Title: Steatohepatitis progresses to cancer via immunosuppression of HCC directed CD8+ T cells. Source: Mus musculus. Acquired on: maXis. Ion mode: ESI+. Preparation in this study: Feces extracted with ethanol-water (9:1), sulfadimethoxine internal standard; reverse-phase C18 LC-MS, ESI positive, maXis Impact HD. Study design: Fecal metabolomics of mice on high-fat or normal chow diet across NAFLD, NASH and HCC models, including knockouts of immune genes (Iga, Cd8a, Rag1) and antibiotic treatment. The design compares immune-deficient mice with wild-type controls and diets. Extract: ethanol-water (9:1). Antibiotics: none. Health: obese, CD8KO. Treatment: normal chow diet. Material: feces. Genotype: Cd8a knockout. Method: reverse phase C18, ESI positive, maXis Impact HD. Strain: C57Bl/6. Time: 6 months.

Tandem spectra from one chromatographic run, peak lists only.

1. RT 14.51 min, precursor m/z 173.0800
173.080 (100), 113.065 (7), 130.063 (7)

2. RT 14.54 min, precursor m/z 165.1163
165.115 (100), 124.091 (28), 80.946 (23), 149.086 (19), 123.091 (16), 148.084 (15), 110.084 (14), 83.061 (13), 125.095 (11), 109.076 (11), 120.084 (8), 149.067 (6)

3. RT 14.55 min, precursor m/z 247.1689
124.088 (100), 247.170 (57), 189.117 (14), 80.949 (14), 125.087 (12), 223.012 (9), 207.128 (9), 209.169 (6), 98.056 (6), 204.963 (6)

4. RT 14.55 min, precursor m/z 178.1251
178.128 (100), 137.109 (9), 104.992 (8), 136.112 (7), 120.056 (6), 159.065 (6), 124.087 (5)

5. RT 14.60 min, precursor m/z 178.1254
178.126 (100), 119.049 (62), 152.119 (7), 121.080 (7), 171.819 (6), 111.092 (5), 162.092 (5), 120.082 (4)

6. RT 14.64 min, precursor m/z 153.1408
153.140 (100), 93.075 (3), 77.035 (2), 96.081 (2), 97.038 (2), 135.082 (2), 113.093 (2), 124.099 (2)

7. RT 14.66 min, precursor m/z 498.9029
226.956 (100), 158.966 (25), 362.937 (19), 430.916 (15), 90.975 (9), 284.173 (7), 84.046 (6), 268.067 (5), 158.933 (5), 350.840 (5), 432.741 (5), 270.954 (4), 80.944 (4), 409.017 (4), 183.905 (4)

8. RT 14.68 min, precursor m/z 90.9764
88.005 (100), 78.999 (79), 89.002 (41), 79.069 (17)

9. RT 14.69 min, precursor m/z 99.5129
97.010 (100), 88.003 (46), 98.009 (36), 96.013 (8), 91.009 (7), 92.009 (6), 89.948 (5)

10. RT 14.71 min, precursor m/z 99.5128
97.010 (100), 87.004 (76), 88.004 (52), 96.010 (44), 98.009 (15), 90.004 (7), 97.112 (6), 77.998 (6), 79.998 (5), 97.098 (5), 89.003 (4)

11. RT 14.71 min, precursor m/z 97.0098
87.005 (100), 95.012 (26), 88.002 (13), 78.000 (11), 74.973 (10), 85.007 (10)

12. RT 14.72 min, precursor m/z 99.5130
97.009 (100), 96.010 (90), 87.003 (82), 88.003 (44), 98.009 (25), 78.000 (9), 88.023 (8), 88.885 (6), 92.090 (6), 89.991 (5)

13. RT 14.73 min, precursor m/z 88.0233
86.002 (100), 88.023 (40), 74.935 (37)

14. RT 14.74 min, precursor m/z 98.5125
96.010 (100), 97.010 (53), 88.004 (28), 87.004 (27), 86.006 (20), 95.031 (9), 95.986 (7), 88.951 (4)

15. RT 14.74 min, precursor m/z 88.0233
86.008 (100), 85.006 (41)

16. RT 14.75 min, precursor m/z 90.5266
87.004 (100), 88.024 (24), 79.016 (17), 88.005 (15), 77.998 (8), 77.006 (4)

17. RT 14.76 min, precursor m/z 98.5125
96.009 (100), 97.010 (94), 87.004 (79), 78.002 (22), 79.017 (12), 79.996 (12), 86.029 (11), 88.020 (10), 86.008 (10), 74.935 (7), 95.009 (7)

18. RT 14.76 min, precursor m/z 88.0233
86.054 (100), 86.008 (89)

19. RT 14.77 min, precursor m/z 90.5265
87.005 (100), 88.023 (34), 88.006 (21), 78.000 (14), 79.015 (13), 89.000 (9)

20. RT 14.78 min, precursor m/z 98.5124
87.004 (100), 96.009 (93), 97.008 (37), 88.005 (21), 95.020 (13), 86.006 (9), 88.023 (7), 90.949 (5)

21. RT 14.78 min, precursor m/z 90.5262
87.003 (100), 88.024 (46), 88.004 (28), 79.018 (24), 77.998 (10), 88.093 (8), 79.996 (4)

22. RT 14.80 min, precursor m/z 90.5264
87.004 (100), 88.023 (40), 88.004 (7)

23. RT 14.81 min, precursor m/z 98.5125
87.004 (100), 96.010 (76), 86.008 (13), 88.005 (11), 90.947 (7), 88.022 (6), 97.010 (6), 96.998 (4)

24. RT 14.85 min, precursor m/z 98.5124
96.010 (100), 87.004 (81), 86.008 (12), 90.946 (6), 77.998 (6), 97.011 (5), 96.133 (4), 88.003 (4), 96.116 (4)

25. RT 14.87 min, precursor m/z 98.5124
87.004 (100), 96.010 (81), 77.999 (7), 90.008 (5), 86.008 (4)

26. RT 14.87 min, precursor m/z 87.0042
87.005 (100), 84.016 (52), 84.050 (47), 74.973 (40), 80.014 (34)

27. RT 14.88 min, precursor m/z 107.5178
93.021 (100), 84.016 (32), 86.005 (25), 95.012 (24), 93.977 (13), 96.005 (13), 85.925 (12), 85.016 (10), 97.955 (9), 86.991 (8), 102.027 (7), 87.003 (7), 104.018 (7), 88.955 (6), 87.905 (5)

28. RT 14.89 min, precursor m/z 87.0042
75.007 (100), 81.997 (79), 84.017 (74), 84.093 (74)

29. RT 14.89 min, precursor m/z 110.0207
87.004 (100), 96.009 (81), 99.013 (44), 98.014 (10), 77.999 (10), 86.006 (7), 105.016 (5)

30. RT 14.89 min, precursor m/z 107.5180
93.022 (100), 87.005 (71), 86.008 (63), 75.010 (38), 84.013 (36), 102.027 (28), 82.003 (26), 86.977 (26), 97.991 (24), 85.945 (22), 96.117 (19)

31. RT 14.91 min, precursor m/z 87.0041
75.007 (100), 83.983 (92)

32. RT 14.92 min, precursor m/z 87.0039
84.012 (100), 87.004 (74), 77.002 (45), 82.981 (34)

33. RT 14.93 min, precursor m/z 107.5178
86.006 (100), 93.021 (81), 95.013 (46), 102.026 (23), 87.003 (19), 84.014 (19), 99.014 (12), 105.015 (9), 96.010 (9), 75.082 (6), 97.950 (6)

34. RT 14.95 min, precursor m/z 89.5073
87.004 (100), 86.007 (7), 77.999 (6)

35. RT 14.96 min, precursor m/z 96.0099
87.004 (100), 96.010 (66), 86.006 (12), 77.999 (7), 90.949 (7), 77.004 (4)

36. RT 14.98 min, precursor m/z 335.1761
176.996 (100), 164.896 (85), 263.005 (73), 274.970 (71), 122.093 (67), 145.101 (62), 151.146 (62), 208.886 (62), 265.935 (62), 193.873 (60), 333.148 (58), 178.003 (56), 134.993 (54), 244.895 (54), 272.859 (54), 266.082 (52), 272.984 (52), 293.900 (52), 159.000 (50), 279.086 (50), 288.159 (50), 306.150 (50)

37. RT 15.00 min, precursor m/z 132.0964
86.097 (100), 113.963 (37), 90.948 (25), 112.027 (17), 90.904 (17), 111.968 (10), 88.952 (10), 115.964 (10), 126.996 (10), 123.971 (9), 119.999 (9), 112.993 (8), 103.051 (7), 107.013 (7), 115.071 (7), 89.003 (6), 120.965 (6), 116.976 (5), 88.005 (5), 92.896 (5), 121.970 (5), 122.018 (5)

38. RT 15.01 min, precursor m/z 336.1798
180.887 (100), 336.181 (94), 252.082 (83), 334.163 (81), 309.931 (79), 271.886 (74), 333.152 (74), 296.109 (70), 257.006 (68), 310.940 (66), 280.107 (64), 162.881 (60), 176.894 (60), 331.226 (60), 163.151 (57), 232.868 (57), 105.049 (55), 128.963 (55), 232.021 (55), 262.846 (55), 270.062 (55), 284.950 (55)
